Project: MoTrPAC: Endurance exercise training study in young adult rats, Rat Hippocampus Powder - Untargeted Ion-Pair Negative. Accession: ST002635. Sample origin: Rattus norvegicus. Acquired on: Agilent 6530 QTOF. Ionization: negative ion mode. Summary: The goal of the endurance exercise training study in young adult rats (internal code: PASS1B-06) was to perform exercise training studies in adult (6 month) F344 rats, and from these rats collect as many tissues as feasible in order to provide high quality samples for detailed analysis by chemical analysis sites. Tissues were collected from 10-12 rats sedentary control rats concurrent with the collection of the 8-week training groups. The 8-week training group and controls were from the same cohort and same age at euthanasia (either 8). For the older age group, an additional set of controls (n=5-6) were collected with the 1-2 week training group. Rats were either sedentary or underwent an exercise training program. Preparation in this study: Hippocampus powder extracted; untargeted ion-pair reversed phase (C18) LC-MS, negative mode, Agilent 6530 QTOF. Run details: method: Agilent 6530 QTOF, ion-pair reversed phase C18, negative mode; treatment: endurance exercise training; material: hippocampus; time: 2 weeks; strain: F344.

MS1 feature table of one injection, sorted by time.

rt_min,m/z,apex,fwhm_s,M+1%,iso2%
10.95,634.929,2.3e3,9,-,-
10.95,719.907,1.8e3,11,-,-
10.96,768.181,2.2e3,5,35,-
10.96,674.028,1.8e3,8,30,-
11.06,663.048,1.3e3,7,-,-
11.08,449.105,1.3e3,6,-,-
11.16,741.809,1.2e3,8,-,-
11.20,130.993,2.1e3,5,-,-
11.21,178.977,4.0e3,6,-,-
11.21,84.991,3.8e3,6,-,-
11.21,194.989,3.4e3,6,-,-
11.21,132.924,2.9e3,31,-,-
11.21,115.921,2.1e3,6,-,-
11.21,459.193,1.5e3,7,-,-
11.21,443.181,1.4e3,11,30,-
11.23,112.986,3.3e3,11,-,-
11.23,377.190,1.9e3,10,18,-
11.23,131.946,1.8e3,10,-,-
11.23,162.982,1.2e3,6,-,-
11.25,1146.069,4.3e3,9,38,24
11.25,241.011,1.8e3,7,-,-
11.25,1168.051,1.3e3,8,54,-
11.26,1127.096,2.3e3,8,46,34
11.26,1097.634,1.2e3,5,70,-
11.26,1131.104,1.2e3,11,53,-
11.28,226.995,3.0e3,9,-,-
11.28,1149.075,1.2e3,6,-,-
11.28,1110.131,1.0e3,6,49,-
11.30,1082.164,2.5e3,6,86,-
11.30,1093.662,2.1e3,5,50,-
11.30,1104.149,1.4e3,8,96,-
11.30,395.149,1.4e3,12,-,-
11.30,838.127,1.1e3,9,-,-
11.31,535.084,1.9e3,8,46,-
11.33,940.620,1.1e3,3,84,-
11.35,892.070,1.0e3,8,-,-
11.36,999.317,1.5e3,8,-,-
11.36,930.025,1.4e3,6,-,-
11.36,908.044,1.4e3,8,-,-
11.36,889.032,1.0e3,7,-,-
11.38,982.021,2.5e3,10,-,-
11.38,1015.002,1.5e3,8,-,-
11.38,722.336,1.1e3,6,68,-
11.38,886.061,1.1e3,7,-,-
11.46,100.934,2.1e3,19,-,-
11.48,830.098,3.0e3,7,33,-
11.50,491.198,1.0e3,13,-,-
11.51,913.911,1.2e3,6,66,-
11.53,399.322,2.9e3,9,-,-
11.53,402.298,2.7e3,7,25,-
11.55,366.265,4.4e3,8,24,-
11.55,372.214,3.0e3,8,-,-
11.55,910.150,1.7e3,7,38,-
11.55,339.302,1.6e3,9,-,-
11.56,612.251,2.4e3,6,50,-
11.58,116.929,1.1e3,11,-,-
11.60,316.921,2.2e3,18,-,-
11.65,477.185,2.5e3,8,-,-
11.68,168.990,2.6e3,7,-,-
11.69,259.001,1.9e3,14,-,-
11.74,825.293,1.3e3,7,-,-
11.79,357.312,2.1e3,13,-,-
11.83,161.914,1.4e3,10,-,-
11.84,485.334,1.8e3,9,24,-
11.86,955.969,4.1e3,7,-,-
11.88,180.989,1.5e3,10,-,-
11.88,1062.017,1.2e3,3,-,-
11.89,571.853,1.9e3,33,-,-
11.89,509.191,1.6e3,10,-,-
11.93,339.302,4.3e3,10,36,-
11.93,244.985,2.3e3,14,-,-
11.98,401.899,1.8e3,35,-,-
11.99,343.260,1.5e3,12,-,-
12.06,826.787,2.3e3,32,-,-
12.06,486.876,1.8e3,33,-,-
12.08,656.831,1.8e3,42,-,-
12.09,1081.718,1.7e3,35,-,-
12.09,808.597,1.1e3,35,75,-
12.11,996.742,2.0e3,36,-,-
12.13,432.271,3.5e3,8,33,-
12.13,1141.343,2.4e3,7,67,44
12.13,741.809,2.0e3,37,-,-
12.13,357.313,1.6e3,8,-,-
12.14,911.764,2.4e3,30,-,-
12.14,1163.325,1.7e3,6,63,28
12.16,1166.696,2.1e3,19,-,-
12.16,285.254,1.0e3,10,-,-
12.18,469.029,1.7e3,12,-,-
12.18,513.998,1.1e3,13,-,-
12.19,387.026,2.4e3,5,-,-
12.19,551.031,1.8e3,4,-,-
12.19,472.004,1.5e3,8,-,-
12.19,390.000,1.4e3,8,-,-
12.19,231.944,1.3e3,30,-,-
12.19,554.007,1.3e3,11,-,-
12.23,547.991,1.8e3,17,-,-
12.23,669.008,1.3e3,17,-,-
12.23,474.978,1.1e3,21,-,-
12.23,671.981,1.1e3,20,-,-
12.24,463.012,3.7e3,12,26,-
12.24,587.005,2.1e3,16,-,-
12.24,507.977,1.5e3,22,-,-
12.24,299.008,1.4e3,9,-,-
12.24,510.951,1.1e3,14,-,-
12.26,505.002,2.8e3,22,-,-
12.26,389.241,1.6e3,10,-,-
12.26,217.004,1.4e3,12,-,-
12.26,383.984,1.4e3,12,-,-
12.26,457.000,1.3e3,10,-,-
12.26,425.972,1.2e3,14,-,-
12.26,704.978,1.1e3,9,-,-
12.26,550.962,1.1e3,15,-,-
12.26,705.978,1.1e3,7,-,-
12.28,381.009,2.6e3,17,-,-
12.28,430.329,2.1e3,9,-,-
12.28,541.973,1.4e3,8,-,-
12.28,456.995,1.4e3,10,-,-
12.28,422.998,1.3e3,22,-,-
12.28,629.993,1.3e3,17,-,-
12.28,665.963,1.1e3,8,-,-
12.29,465.988,2.5e3,14,-,-
12.29,545.016,2.3e3,17,-,-
12.29,627.019,2.0e3,18,-,-
12.29,589.978,1.9e3,22,-,-
12.29,538.999,1.3e3,11,-,-
12.29,583.960,1.3e3,11,-,-
12.29,219.978,1.2e3,15,-,-
12.29,427.354,1.2e3,7,-,-
12.29,498.990,1.2e3,6,-,-
12.29,662.990,1.2e3,10,-,-
12.29,395.882,1.1e3,12,-,-
12.31,225.927,3.4e3,15,-,-
12.31,621.005,1.8e3,14,-,-
12.31,580.989,1.6e3,9,-,-
12.31,276.992,1.5e3,12,-,-
12.31,374.992,1.3e3,10,-,-
12.31,744.995,1.2e3,12,-,-
12.36,119.035,1.3e3,15,-,-
12.46,414.260,3.5e3,7,21,-
12.46,405.228,1.5e3,5,-,-
12.49,308.999,1.0e3,12,-,-
12.56,294.982,1.3e3,8,-,-
12.58,879.389,1.3e3,5,88,-
12.58,587.009,1.1e3,13,-,-
12.59,735.792,1.0e3,35,-,-
12.66,484.377,1.4e3,8,-,-
12.66,627.028,1.1e3,10,-,-
12.69,705.029,1.1e3,11,-,-
12.71,791.044,1.0e3,9,-,-
12.73,623.036,1.1e3,5,-,-
12.73,463.012,1.1e3,26,-,-
12.73,601.033,1.1e3,5,-,-
12.79,161.914,1.4e3,8,-,-
12.79,655.045,1.1e3,9,-,-
12.81,474.980,1.2e3,27,-,-
12.81,671.035,1.1e3,19,-,-
12.83,474.235,1.2e3,8,-,-
12.84,643.045,1.2e3,7,-,-
12.84,605.029,1.0e3,9,-,-
12.86,669.031,1.2e3,18,-,-
12.86,717.032,1.0e3,8,63,-
12.88,703.042,1.5e3,13,-,-
12.88,425.339,1.3e3,8,-,-
12.88,581.025,1.2e3,10,-,-
12.89,631.035,1.2e3,10,-,-
12.89,513.997,1.2e3,16,-,-
12.89,565.042,1.1e3,8,-,-
12.91,673.039,1.3e3,9,47,-
12.91,545.028,1.1e3,8,-,-
12.91,741.051,1.1e3,14,-,-
12.94,645.020,1.6e3,6,-,-
12.94,642.040,1.2e3,11,-,-
12.96,681.024,1.5e3,7,-,-
12.96,783.039,1.4e3,13,-,-
12.96,596.002,1.2e3,9,-,-
12.96,757.033,1.0e3,13,-,-
12.98,727.043,1.6e3,18,-,-
12.98,636.024,1.6e3,11,-,-
12.98,595.033,1.5e3,23,-,-
12.98,747.047,1.3e3,9,-,-
12.98,589.041,1.2e3,22,-,-
12.98,707.031,1.1e3,13,-,-
12.98,839.049,1.0e3,11,-,-
12.99,558.327,2.0e3,8,53,-
12.99,761.043,1.4e3,7,-,-
13.01,795.033,1.2e3,13,-,-
13.01,553.024,1.1e3,4,-,-
13.01,843.047,1.1e3,11,-,-
13.01,831.040,1.0e3,12,-,-
13.03,637.032,1.4e3,19,-,-
13.03,428.276,1.4e3,9,-,-
13.03,763.035,1.2e3,12,67,-
13.04,555.026,1.3e3,15,134,-
13.04,781.037,1.2e3,5,-,-
13.06,857.035,1.2e3,5,-,-
13.06,636.014,1.1e3,6,-,-
13.06,833.030,1.1e3,8,-,-
13.06,535.017,1.0e3,8,-,-
13.08,579.022,1.3e3,9,-,-
13.08,533.003,1.3e3,7,-,-
